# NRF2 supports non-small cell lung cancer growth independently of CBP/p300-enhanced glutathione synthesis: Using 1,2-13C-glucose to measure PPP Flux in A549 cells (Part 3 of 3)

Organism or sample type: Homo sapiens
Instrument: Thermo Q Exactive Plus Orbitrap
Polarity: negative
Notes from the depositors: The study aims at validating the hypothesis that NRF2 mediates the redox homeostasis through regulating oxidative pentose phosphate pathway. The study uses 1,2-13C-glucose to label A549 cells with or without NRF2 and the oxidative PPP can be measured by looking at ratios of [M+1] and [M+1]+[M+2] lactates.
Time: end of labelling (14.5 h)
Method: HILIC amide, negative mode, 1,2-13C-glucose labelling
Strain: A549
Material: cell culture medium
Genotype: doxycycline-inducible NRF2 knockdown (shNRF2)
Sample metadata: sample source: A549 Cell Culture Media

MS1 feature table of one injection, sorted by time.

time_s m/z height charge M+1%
122 130.991 1.5e6 - -
122 167.836 1.3e6 - -
122 135.970 1.2e6 - -
122 176.038 4.0e5 - -
122 122.974 2.9e5 - -
122 398.104 2.8e5 1 24
122 166.017 1.6e5 - -
122 168.835 1.5e5 - -
122 277.096 1.5e5 - -
122 186.924 1.5e5 - -
122 153.029 1.3e5 - -
122 239.059 1.1e5 - -
122 277.978 1.1e5 - -
122 242.176 9.9e4 - -
122 190.054 9.6e4 - -
122 227.092 8.6e4 - -
122 266.804 8.2e4 - -
122 242.025 7.5e4 - -
122 243.160 7.3e4 - -
123 137.034 1.3e6 - -
123 170.832 2.3e5 - -
123 96.968 1.8e5 - -
123 342.078 1.5e5 - -
123 166.834 1.4e5 - -
123 159.844 1.3e5 - -
123 268.801 9.6e4 - -
123 197.807 9.5e4 - -
123 303.048 9.4e4 - -
123 172.829 9.0e4 - -
123 304.107 8.9e4 - -
123 442.142 8.6e4 - -
123 302.064 8.2e4 - -
123 155.910 1.5e6 1 14
123 160.934 6.8e5 - -
123 174.963 4.5e5 - -
123 159.904 3.1e5 - -
123 159.938 2.1e5 - -
123 228.027 2.0e5 - -
123 152.883 1.7e5 - -
123 176.960 1.5e5 - -
